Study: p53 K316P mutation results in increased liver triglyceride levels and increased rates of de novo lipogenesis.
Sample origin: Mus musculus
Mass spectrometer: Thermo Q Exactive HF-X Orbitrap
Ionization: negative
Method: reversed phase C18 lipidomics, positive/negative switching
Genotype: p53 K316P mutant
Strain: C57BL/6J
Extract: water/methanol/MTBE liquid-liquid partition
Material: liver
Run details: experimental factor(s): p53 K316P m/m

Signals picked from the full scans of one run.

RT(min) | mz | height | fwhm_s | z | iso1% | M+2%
1.33 | 405.2652 | 2.9e5 | 13 | - | - | -
1.33 | 374.2562 | 1.1e5 | 17 | - | - | -
1.33 | 502.3258 | 1.1e5 | 9 | - | - | -
1.33 | 565.0495 | 8.8e4 | 16 | - | - | -
1.33 | 863.6185 | 8.7e4 | 9 | - | - | -
1.33 | 1228.8292 | 8.3e4 | 11 | - | - | -
1.33 | 431.0140 | 6.3e4 | 19 | - | - | -
1.35 | 326.9889 | 5.7e4 | 13 | - | - | -
1.37 | 292.2286 | 1.1e5 | 16 | - | - | -
1.37 | 329.2338 | 1.0e5 | 26 | - | - | -
1.37 | 257.1762 | 8.5e4 | 14 | - | - | -
1.39 | 324.2185 | 1.0e5 | 18 | - | - | -
1.39 | 346.0563 | 1.0e5 | 39 | - | - | -
1.39 | 326.2342 | 8.0e4 | 19 | - | - | -
1.41 | 862.6255 | 1.8e5 | 13 | - | - | -
1.41 | 356.2446 | 9.4e4 | 15 | - | - | -
1.41 | 307.0003 | 5.7e4 | 6 | - | - | -
1.41 | 346.9943 | 4.7e4 | 13 | - | - | -
1.43 | 407.2809 | 6.3e5 | 18 | 1 | 28 | -
1.43 | 319.2030 | 2.2e5 | 15 | - | - | -
1.43 | 286.9930 | 8.9e4 | 32 | - | - | -
1.43 | 500.0426 | 7.7e4 | 14 | - | - | -
1.45 | 486.3446 | 8.5e4 | 18 | - | - | -
1.48 | 262.0751 | 1.9e5 | 10 | - | - | -
1.48 | 376.2710 | 1.6e5 | 14 | - | - | -
1.48 | 358.2604 | 1.1e5 | 21 | - | - | -
1.48 | 366.2418 | 9.3e4 | 13 | - | - | -
1.48 | 308.2236 | 7.5e4 | 27 | - | - | -
1.48 | 343.0008 | 6.1e4 | 10 | - | - | -
1.48 | 338.9880 | 5.7e4 | 10 | - | - | -
1.48 | 229.0714 | 5.0e4 | 17 | - | - | -
1.50 | 374.2451 | 1.5e5 | 14 | - | - | -
1.50 | 500.3603 | 1.2e5 | 28 | - | - | -
1.50 | 864.5170 | 8.5e4 | 26 | - | - | -
1.50 | 464.9988 | 8.3e4 | 9 | - | - | -
1.50 | 451.0012 | 6.3e4 | 10 | - | - | -
1.52 | 266.1517 | 2.8e5 | 14 | - | - | -
1.52 | 331.2494 | 1.2e5 | 19 | - | - | -
1.52 | 629.0391 | 1.1e5 | 53 | - | - | -
1.52 | 425.2581 | 7.4e4 | 8 | - | - | -
1.52 | 394.9948 | 7.4e4 | 9 | - | - | -
1.52 | 1199.8210 | 7.2e4 | 26 | - | - | -
1.52 | 442.0195 | 7.0e4 | 30 | - | - | -
1.52 | 401.0038 | 6.2e4 | 10 | - | - | -
1.52 | 501.0365 | 6.0e4 | 15 | - | - | -
1.54 | 862.6041 | 2.7e5 | 18 | 1 | 43 | -
1.54 | 267.1441 | 1.2e5 | 16 | - | - | -
1.54 | 280.9842 | 9.6e4 | 7 | - | - | -
1.54 | 374.9887 | 9.0e4 | 28 | - | - | -
1.54 | 442.3181 | 7.5e4 | 21 | - | - | -
1.54 | 318.9818 | 6.9e4 | 8 | - | - | -
1.54 | 1366.9791 | 6.8e4 | 19 | - | - | -
1.54 | 1666.9560 | 6.7e4 | 19 | - | - | -
1.54 | 337.0099 | 6.3e4 | 10 | - | - | -
1.54 | 368.9791 | 4.9e4 | 13 | - | - | -
1.56 | 313.2389 | 2.4e5 | 30 | - | - | -
1.56 | 1075.0732 | 7.3e4 | 14 | - | - | -
1.56 | 421.2267 | 5.5e4 | 9 | - | - | -
1.56 | 232.9843 | 5.3e4 | 13 | - | - | -
1.56 | 284.0203 | 5.2e4 | 9 | - | - | -
1.58 | 481.0110 | 7.2e4 | 18 | - | - | -
1.58 | 353.0045 | 6.4e4 | 11 | - | - | -
1.58 | 310.9939 | 6.2e4 | 13 | - | - | -
1.58 | 332.9980 | 5.8e4 | 23 | - | - | -
1.60 | 311.2232 | 1.4e5 | 32 | - | - | -
1.60 | 204.9891 | 8.8e4 | 26 | - | - | -
1.60 | 437.0232 | 8.4e4 | 17 | - | - | -
1.60 | 300.9915 | 8.2e4 | 30 | - | - | -
1.60 | 468.3339 | 6.9e4 | 18 | - | - | -
1.60 | 340.9843 | 6.8e4 | 14 | - | - | -
1.60 | 1185.8341 | 5.6e4 | 6 | - | - | -
1.63 | 310.1778 | 8.4e4 | 25 | - | - | -
1.63 | 445.0106 | 6.9e4 | 15 | - | - | -
1.63 | 220.9839 | 6.6e4 | 17 | - | - | -
1.64 | 431.1843 | 2.6e5 | 14 | - | - | -
1.64 | 216.9892 | 1.2e5 | 21 | - | - | -
1.64 | 248.9958 | 7.9e4 | 48 | - | - | -
1.64 | 282.9813 | 7.3e4 | 12 | - | - | -
1.64 | 377.0044 | 6.0e4 | 8 | - | - | -
1.64 | 384.9908 | 5.8e4 | 9 | - | - | -
1.67 | 360.2760 | 2.2e5 | 16 | - | - | -
1.67 | 456.3336 | 1.8e5 | 25 | - | - | -
1.67 | 482.3497 | 1.2e5 | 22 | - | - | -
1.67 | 322.9933 | 8.4e4 | 18 | - | - | -
1.67 | 390.2406 | 7.9e4 | 9 | - | - | -
1.67 | 257.0288 | 7.0e4 | 8 | - | - | -
1.67 | 421.1554 | 6.8e4 | 13 | - | - | -
1.67 | 449.0042 | 6.3e4 | 10 | - | - | -
1.67 | 412.9860 | 5.4e4 | 18 | - | - | -
1.69 | 385.2235 | 2.1e5 | 7 | - | - | -
1.69 | 316.9840 | 9.0e4 | 41 | - | - | -
1.69 | 455.0141 | 8.9e4 | 42 | - | - | -
1.69 | 278.9867 | 8.5e4 | 14 | - | - | -
1.69 | 281.0029 | 7.8e4 | 15 | - | - | -
1.71 | 305.2237 | 1.3e5 | 15 | - | - | -
1.71 | 430.9943 | 9.8e4 | 32 | - | - | -
1.71 | 370.9946 | 7.6e4 | 33 | - | - | -
1.71 | 291.0073 | 5.6e4 | 13 | - | - | -
1.71 | 452.9982 | 5.5e4 | 14 | - | - | -
1.75 | 309.1745 | 5.3e5 | 29 | - | - | -
1.75 | 353.2007 | 3.5e5 | 35 | - | - | -
1.75 | 485.2795 | 1.1e5 | 42 | - | - | -
1.75 | 483.3128 | 1.1e5 | 18 | - | - | -
1.75 | 254.9865 | 1.1e5 | 67 | - | - | -
1.75 | 298.9934 | 8.9e4 | 48 | - | - | -
1.75 | 305.0029 | 8.9e4 | 25 | - | - | -
1.75 | 514.3748 | 7.2e4 | 6 | - | - | -
1.75 | 457.3366 | 6.1e4 | 19 | - | - | -
1.75 | 320.9973 | 5.6e4 | 11 | - | - | -
1.75 | 338.9883 | 5.6e4 | 10 | - | - | -
1.75 | 497.0237 | 5.0e4 | 10 | - | - | -
1.77 | 529.3867 | 1.1e5 | 26 | - | - | -
1.77 | 435.0074 | 8.5e4 | 34 | - | - | -
1.77 | 423.0076 | 7.2e4 | 23 | - | - | -
1.77 | 394.9947 | 6.8e4 | 10 | - | - | -
1.77 | 262.9943 | 5.8e4 | 12 | - | - | -
1.79 | 529.3066 | 8.5e4 | 16 | - | - | -
1.79 | 245.0039 | 7.8e4 | 20 | - | - | -
1.79 | 392.9968 | 6.5e4 | 11 | - | - | -
1.81 | 297.1532 | 7.4e5 | 24 | 1 | 17 | -
1.81 | 397.2270 | 2.8e5 | 36 | - | - | -
1.81 | 863.5092 | 2.2e5 | 30 | - | - | -
1.81 | 405.0165 | 9.8e4 | 38 | - | - | -
1.81 | 454.9946 | 7.9e4 | 16 | - | - | -
1.83 | 503.0147 | 7.4e4 | 11 | - | - | -
1.83 | 342.9810 | 6.4e4 | 19 | - | - | -
1.83 | 480.9916 | 6.3e4 | 15 | - | - | -
1.83 | 314.9878 | 5.8e4 | 17 | - | - | -
1.83 | 428.9977 | 5.7e4 | 21 | - | - | -
1.85 | 441.2532 | 1.7e5 | 35 | - | - | -
1.85 | 260.0208 | 7.9e4 | 11 | - | - | -
1.85 | 549.0169 | 7.0e4 | 6 | - | - | -
1.88 | 470.3491 | 4.5e5 | 24 | 1 | 30 | -
1.88 | 356.9978 | 1.1e5 | 81 | - | - | -
1.88 | 351.0068 | 8.5e4 | 32 | - | - | -
1.88 | 346.9943 | 7.8e4 | 23 | - | - | -
1.88 | 236.9958 | 7.4e4 | 15 | - | - | -
1.88 | 360.9906 | 7.2e4 | 8 | - | - | -
1.88 | 318.9824 | 5.5e4 | 13 | - | - | -
1.90 | 660.1696 | 3.2e5 | 19 | 1 | 47 | -
1.90 | 862.5923 | 2.4e5 | 11 | - | - | -
1.90 | 302.2071 | 1.3e5 | 9 | - | - | -
1.90 | 451.0015 | 1.0e5 | 32 | - | - | -
1.90 | 1217.8339 | 9.8e4 | 55 | - | - | -
1.90 | 435.0237 | 9.0e4 | 54 | - | - | -
1.90 | 264.9908 | 8.6e4 | 39 | - | - | -
1.90 | 296.9970 | 8.4e4 | 27 | - | - | -
1.90 | 355.0004 | 7.6e4 | 17 | - | - | -
1.90 | 322.9937 | 7.5e4 | 9 | - | - | -
1.90 | 485.0051 | 6.9e4 | 12 | - | - | -
1.92 | 277.1844 | 1.8e5 | 16 | - | - | -
1.92 | 1765.9488 | 1.4e5 | 76 | - | - | -
1.92 | 242.9864 | 1.1e5 | 87 | - | - | -
1.92 | 358.9948 | 9.8e4 | 53 | - | - | -
1.92 | 570.1733 | 9.7e4 | 15 | - | - | -
1.92 | 406.9953 | 8.9e4 | 13 | - | - | -
1.92 | 373.0105 | 8.9e4 | 65 | - | - | -
1.92 | 285.2074 | 7.3e4 | 14 | - | - | -
1.92 | 278.9868 | 6.0e4 | 5 | - | - | -
1.94 | 341.0040 | 1.2e5 | 89 | - | - | -
1.94 | 433.0105 | 9.5e4 | 34 | - | - | -
1.94 | 398.9883 | 9.0e4 | 9 | - | - | -
1.94 | 416.9976 | 9.0e4 | 28 | - | - | -
1.94 | 452.9982 | 8.2e4 | 35 | - | - | -
1.94 | 365.1645 | 7.8e4 | 18 | - | - | -
1.94 | 310.9936 | 7.4e4 | 14 | - | - | -
1.94 | 445.0106 | 7.3e4 | 18 | - | - | -
1.94 | 323.0132 | 6.9e4 | 30 | - | - | -
1.96 | 498.3808 | 1.9e5 | 26 | - | - | -
1.96 | 1566.9649 | 1.2e5 | 51 | - | - | -
1.96 | 636.4962 | 1.0e5 | 31 | - | - | -
1.96 | 457.0106 | 9.8e4 | 23 | - | - | -
1.96 | 437.0232 | 9.6e4 | 18 | - | - | -
1.96 | 421.0112 | 8.6e4 | 10 | - | - | -
1.96 | 383.0135 | 8.3e4 | 8 | - | - | -
1.96 | 397.0106 | 7.9e4 | 18 | - | - | -
1.96 | 233.1546 | 7.6e4 | 19 | - | - | -
1.98 | 457.1016 | 3.0e5 | 21 | - | - | -
1.98 | 468.9923 | 8.9e4 | 22 | - | - | -
1.98 | 1185.8351 | 7.6e4 | 12 | - | - | -
1.98 | 295.1302 | 6.9e4 | 13 | - | - | -
1.98 | 228.9459 | 5.4e4 | 12 | - | - | -
2.00 | 484.3649 | 8.3e5 | 25 | 1 | 28 | -
2.00 | 266.1516 | 3.7e5 | 28 | - | - | -
2.00 | 459.0988 | 2.7e5 | 18 | 1 | 25 | -
2.00 | 381.2322 | 1.6e5 | 33 | - | - | -
2.00 | 467.1302 | 1.1e5 | 19 | - | - | -
2.00 | 1466.9704 | 1.0e5 | 56 | - | - | -
2.00 | 1199.8240 | 9.9e4 | 13 | - | - | -
2.00 | 342.9997 | 9.5e4 | 23 | - | - | -
2.00 | 355.0198 | 8.6e4 | 24 | - | - | -
2.00 | 469.1275 | 6.6e4 | 14 | - | - | -
2.00 | 291.0068 | 5.5e4 | 8 | - | - | -
2.02 | 315.2543 | 2.9e5 | 18 | - | - | -
2.02 | 337.2058 | 2.2e5 | 53 | - | - | -
2.02 | 363.0066 | 9.9e4 | 35 | - | - | -
2.02 | 268.9853 | 8.6e4 | 43 | - | - | -
2.05 | 267.1440 | 1.6e5 | 32 | - | - | -
2.05 | 218.7377 | 1.5e5 | 49 | - | - | -
2.05 | 283.0006 | 9.6e4 | 43 | - | - | -
2.05 | 568.2692 | 9.3e4 | 9 | - | - | -
2.05 | 587.0144 | 8.1e4 | 10 | - | - | -
2.05 | 475.0010 | 7.8e4 | 18 | - | - | -
2.05 | 864.5279 | 7.8e4 | 15 | - | - | -
2.07 | 279.1638 | 2.1e5 | 23 | - | - | -
2.07 | 525.0179 | 1.2e5 | 18 | - | - | -
2.07 | 368.9977 | 8.8e4 | 36 | - | - | -
2.07 | 473.2829 | 8.7e4 | 16 | - | - | -
2.07 | 461.0046 | 8.1e4 | 25 | - | - | -
2.07 | 399.0071 | 8.0e4 | 32 | - | - | -
2.09 | 294.1829 | 1.9e5 | 23 | - | - | -
2.09 | 405.2612 | 1.2e5 | 14 | - | - | -
2.09 | 235.9261 | 1.1e5 | 63 | - | - | -
2.09 | 307.0001 | 8.8e4 | 51 | - | - | -
2.09 | 370.9951 | 8.8e4 | 7 | - | - | -
2.09 | 425.2584 | 8.7e4 | 21 | - | - | -
2.09 | 500.0423 | 8.7e4 | 35 | - | - | -
2.09 | 495.0080 | 8.2e4 | 13 | - | - | -
2.09 | 430.9948 | 8.0e4 | 10 | - | - | -
2.09 | 232.9842 | 7.4e4 | 24 | - | - | -
2.09 | 337.0102 | 7.1e4 | 9 | - | - | -
2.11 | 863.5276 | 2.5e5 | 12 | - | - | -
2.11 | 862.6345 | 1.4e5 | 12 | - | - | -
2.11 | 310.1779 | 1.2e5 | 12 | - | - | -
2.11 | 469.0292 | 1.1e5 | 48 | - | - | -
2.11 | 493.3654 | 1.1e5 | 24 | - | - | -
2.11 | 447.0077 | 9.7e4 | 19 | - | - | -
2.11 | 336.9909 | 9.6e4 | 12 | - | - | -
2.11 | 432.9924 | 9.4e4 | 15 | - | - | -
2.11 | 437.0048 | 7.5e4 | 8 | - | - | -
2.11 | 353.0038 | 7.5e4 | 23 | - | - | -
2.11 | 387.0259 | 6.5e4 | 6 | - | - | -
2.11 | 250.9361 | 6.5e4 | 9 | - | - | -
2.13 | 619.2901 | 9.6e5 | 10 | 1 | 36 | -
2.13 | 502.2944 | 2.0e5 | 18 | - | - | -
2.13 | 291.2002 | 1.9e5 | 19 | - | - | -
2.13 | 421.2271 | 1.1e5 | 14 | - | - | -
2.13 | 204.9890 | 1.0e5 | 42 | - | - | -
2.13 | 555.2731 | 8.9e4 | 10 | - | - | -
2.13 | 405.0165 | 7.9e4 | 16 | - | - | -
2.13 | 260.0207 | 7.5e4 | 16 | - | - | -
2.13 | 403.0007 | 7.1e4 | 13 | - | - | -
2.15 | 596.3353 | 4.3e5 | 17 | - | - | -
2.15 | 432.2216 | 3.6e5 | 12 | 1 | 41 | -
2.15 | 485.3493 | 1.4e5 | 29 | - | - | -
2.15 | 206.9724 | 1.2e5 | 55 | - | - | -
2.15 | 264.9910 | 1.1e5 | 12 | - | - | -
2.15 | 455.0141 | 1.0e5 | 21 | - | - | -
2.15 | 351.0070 | 9.2e4 | 11 | - | - | -
2.15 | 365.0042 | 6.6e4 | 11 | - | - | -
2.18 | 471.3332 | 8.9e4 | 8 | - | - | -
2.20 | 562.3162 | 3.3e5 | 17 | 1 | 30 | -
2.22 | 681.0373 | 1.6e5 | 94 | - | - | -
2.22 | 428.9972 | 1.0e5 | 10 | - | - | -
2.22 | 569.0239 | 9.6e4 | 42 | - | - | -
2.22 | 228.9461 | 6.6e4 | 12 | - | - | -
2.24 | 653.3026 | 1.9e5 | 13 | - | - | -
2.24 | 312.2547 | 1.4e5 | 17 | - | - | -
2.24 | 440.9995 | 1.2e5 | 109 | - | - | -
2.24 | 350.9885 | 1.1e5 | 36 | - | - | -
2.24 | 361.0102 | 7.9e4 | 24 | - | - | -
2.24 | 338.9882 | 7.6e4 | 10 | - | - | -
2.24 | 478.9950 | 7.3e4 | 9 | - | - | -
2.24 | 474.2632 | 6.7e4 | 9 | - | - | -
2.26 | 863.6074 | 1.3e5 | 16 | - | - | -
2.26 | 346.9939 | 1.0e5 | 21 | - | - | -
2.26 | 512.9973 | 9.9e4 | 7 | - | - | -
2.26 | 1228.8291 | 9.5e4 | 12 | - | - | -
2.26 | 318.9821 | 8.4e4 | 16 | - | - | -
2.26 | 278.9871 | 6.5e4 | 7 | - | - | -
2.28 | 257.0044 | 1.1e5 | 43 | - | - | -
2.28 | 401.0038 | 1.0e5 | 44 | - | - | -
2.28 | 417.0167 | 8.0e4 | 15 | - | - | -
2.28 | 444.9919 | 7.9e4 | 19 | - | - | -
2.31 | 327.2332 | 2.8e5 | 16 | - | - | -
2.31 | 370.9943 | 9.7e4 | 28 | - | - | -
2.31 | 523.0013 | 9.3e4 | 13 | - | - | -
2.31 | 413.0043 | 8.7e4 | 53 | - | - | -
2.31 | 439.0015 | 8.5e4 | 12 | - | - | -
2.31 | 246.9998 | 8.3e4 | 25 | - | - | -
2.31 | 386.9878 | 8.2e4 | 14 | - | - | -
2.33 | 336.9913 | 9.4e4 | 16 | - | - | -
2.33 | 375.0063 | 8.3e4 | 15 | - | - | -
2.33 | 415.0013 | 7.7e4 | 42 | - | - | -
2.35 | 487.0013 | 8.5e4 | 16 | - | - | -
2.38 | 326.1880 | 3.5e5 | 36 | - | - | -
2.38 | 624.2039 | 1.0e5 | 15 | - | - | -
2.38 | 411.0073 | 8.5e4 | 20 | - | - | -
2.38 | 310.1777 | 6.7e4 | 5 | - | - | -
2.40 | 331.0217 | 1.2e5 | 63 | - | - | -
2.40 | 1185.8367 | 1.1e5 | 8 | - | - | -
2.40 | 863.6220 | 9.5e4 | 11 | - | - | -
2.40 | 505.0102 | 9.1e4 | 12 | - | - | -
2.40 | 236.9957 | 7.2e4 | 16 | - | - | -
2.42 | 297.2437 | 2.6e5 | 32 | - | - | -
2.42 | 380.9974 | 9.2e4 | 56 | - | - | -
2.42 | 378.2420 | 8.4e4 | 15 | - | - | -
2.42 | 353.0041 | 7.8e4 | 8 | - | - | -
2.42 | 316.9837 | 7.5e4 | 24 | - | - | -
2.42 | 382.9955 | 7.3e4 | 19 | - | - | -
2.44 | 539.3193 | 1.8e5 | 17 | - | - | -
2.44 | 845.0747 | 1.2e5 | 17 | - | - | -
2.44 | 423.0075 | 1.1e5 | 55 | - | - | -
2.44 | 435.0235 | 9.2e4 | 12 | - | - | -
2.44 | 379.0005 | 8.8e4 | 15 | - | - | -
2.44 | 688.2557 | 7.2e4 | 13 | - | - | -
2.44 | 320.9973 | 6.9e4 | 13 | - | - | -
2.47 | 302.2055 | 1.5e5 | 18 | - | - | -
2.47 | 367.0189 | 7.9e4 | 31 | - | - | -
2.47 | 471.0075 | 7.6e4 | 23 | - | - | -
2.47 | 334.9943 | 7.0e4 | 37 | - | - | -
2.49 | 303.2332 | 5.6e5 | 17 | 1 | 22 | -
2.49 | 413.0042 | 1.1e5 | 29 | - | - | -
2.49 | 455.0141 | 1.0e5 | 23 | - | - | -
2.49 | 432.9918 | 9.6e4 | 29 | - | - | -
2.49 | 232.9841 | 7.4e4 | 13 | - | - | -
2.49 | 387.0261 | 6.7e4 | 14 | - | - | -
2.51 | 478.2944 | 6.3e5 | 19 | 1 | 28 | -
2.51 | 391.0011 | 1.2e5 | 65 | - | - | -
2.51 | 442.0192 | 9.8e4 | 19 | - | - | -
2.51 | 447.0074 | 9.6e4 | 22 | - | - | -
2.51 | 425.2583 | 9.3e4 | 14 | - | - | -
2.51 | 305.2158 | 8.9e4 | 9 | - | - | -
2.51 | 863.6103 | 8.6e4 | 10 | - | - | -
2.51 | 284.0202 | 8.1e4 | 14 | - | - | -
2.51 | 434.9882 | 8.0e4 | 15 | - | - | -
2.51 | 403.0018 | 7.0e4 | 9 | - | - | -
2.53 | 538.3157 | 6.2e5 | 17 | - | - | -
2.53 | 511.3761 | 1.6e5 | 23 | - | - | -
2.53 | 497.0961 | 9.9e4 | 36 | - | - | -
2.53 | 331.0006 | 7.8e4 | 49 | - | - | -
2.53 | 298.9936 | 7.7e4 | 23 | - | - | -
2.53 | 431.0132 | 6.2e4 | 16 | - | - | -
2.55 | 279.2331 | 8.0e5 | 20 | 1 | 23 | -
2.55 | 295.2281 | 1.6e5 | 36 | - | - | -
2.55 | 314.9875 | 1.2e5 | 20 | - | - | -
2.55 | 525.0179 | 1.0e5 | 53 | - | - | -
2.55 | 604.2350 | 1.0e5 | 10 | - | - | -
2.55 | 308.9975 | 8.4e4 | 30 | - | - | -
2.55 | 457.0101 | 7.5e4 | 17 | - | - | -
2.58 | 863.5497 | 2.5e5 | 10 | - | - | -
2.58 | 632.3193 | 1.5e5 | 19 | - | - | -
2.58 | 505.2577 | 7.9e4 | 5 | - | - | -
2.58 | 324.9910 | 7.1e4 | 29 | - | - | -
2.58 | 278.9871 | 6.6e4 | 14 | - | - | -
2.60 | 218.7455 | 2.0e5 | 21 | - | - | -
2.60 | 358.9947 | 1.1e5 | 10 | - | - | -
2.60 | 332.9979 | 9.6e4 | 59 | - | - | -
2.60 | 422.9887 | 6.0e4 | 9 | - | - | -
2.62 | 302.2204 | 1.7e5 | 10 | - | - | -
2.62 | 600.2035 | 1.5e5 | 12 | - | - | -
2.62 | 653.3031 | 1.1e5 | 16 | - | - | -
2.62 | 1185.8358 | 8.3e4 | 9 | - | - | -
2.62 | 505.0114 | 8.1e4 | 27 | - | - | -
2.62 | 348.9909 | 7.9e4 | 12 | - | - | -
2.62 | 257.0045 | 7.3e4 | 28 | - | - | -
2.62 | 466.9946 | 7.3e4 | 28 | - | - | -
2.62 | 397.0100 | 7.0e4 | 9 | - | - | -
2.64 | 389.0050 | 7.5e4 | 29 | - | - | -
2.64 | 282.9814 | 7.2e4 | 14 | - | - | -
2.66 | 450.2629 | 2.4e5 | 17 | - | - | -
2.66 | 434.2375 | 2.0e5 | 12 | - | - | -
2.66 | 218.7390 | 1.0e5 | 12 | - | - | -
2.66 | 300.9914 | 6.8e4 | 16 | - | - | -
2.68 | 299.2593 | 9.5e4 | 12 | - | - | -
2.68 | 468.9921 | 6.8e4 | 12 | - | - | -
2.68 | 893.0423 | 6.6e4 | 10 | - | - | -
2.70 | 476.2786 | 8.7e5 | 15 | 1 | 24 | -
2.70 | 500.0419 | 8.4e4 | 12 | - | - | -
2.73 | 298.9933 | 8.5e4 | 6 | - | - | -
2.73 | 260.0206 | 8.1e4 | 48 | - | - | -
2.73 | 244.9845 | 6.2e4 | 16 | - | - | -
2.73 | 420.9914 | 6.0e4 | 16 | - | - | -
2.75 | 770.0775 | 8.4e4 | 24 | - | - | -
2.75 | 322.9932 | 6.2e4 | 10 | - | - | -
2.75 | 347.0125 | 4.8e4 | 12 | - | - | -
2.77 | 863.6122 | 1.1e5 | 10 | - | - | -
2.77 | 843.0679 | 8.7e4 | 19 | - | - | -
2.77 | 400.9854 | 6.5e4 | 14 | - | - | -
2.79 | 1165.9880 | 7.4e4 | 16 | - | - | -
2.81 | 340.2036 | 2.0e5 | 24 | - | - | -
2.81 | 466.2946 | 1.4e5 | 12 | - | - | -
2.81 | 571.2897 | 1.2e5 | 12 | - | - | -
2.81 | 399.0068 | 5.7e4 | 13 | - | - | -
2.86 | 590.3473 | 5.3e5 | 19 | 1 | 33 | -
2.86 | 530.3262 | 2.9e5 | 18 | 1 | 39 | -
2.86 | 452.3388 | 8.4e4 | 22 | - | - | -
2.86 | 451.0013 | 6.3e4 | 20 | - | - | -
2.86 | 434.9882 | 4.4e4 | 16 | - | - | -
2.90 | 863.5508 | 1.7e5 | 9 | - | - | -
2.90 | 653.5120 | 9.5e4 | 16 | - | - | -
2.92 | 316.9840 | 7.7e4 | 8 | - | - | -
2.92 | 235.9261 | 7.1e4 | 36 | - | - | -
2.94 | 580.3404 | 2.2e5 | 15 | - | - | -
2.94 | 348.9914 | 6.3e4 | 5 | - | - | -
2.97 | 418.9945 | 8.5e4 | 13 | - | - | -
2.97 | 219.8455 | 7.5e4 | 15 | - | - | -
2.99 | 863.5929 | 1.2e5 | 12 | - | - | -
2.99 | 1217.8335 | 8.7e4 | 23 | - | - | -
2.99 | 391.2859 | 4.8e4 | 9 | - | - | -
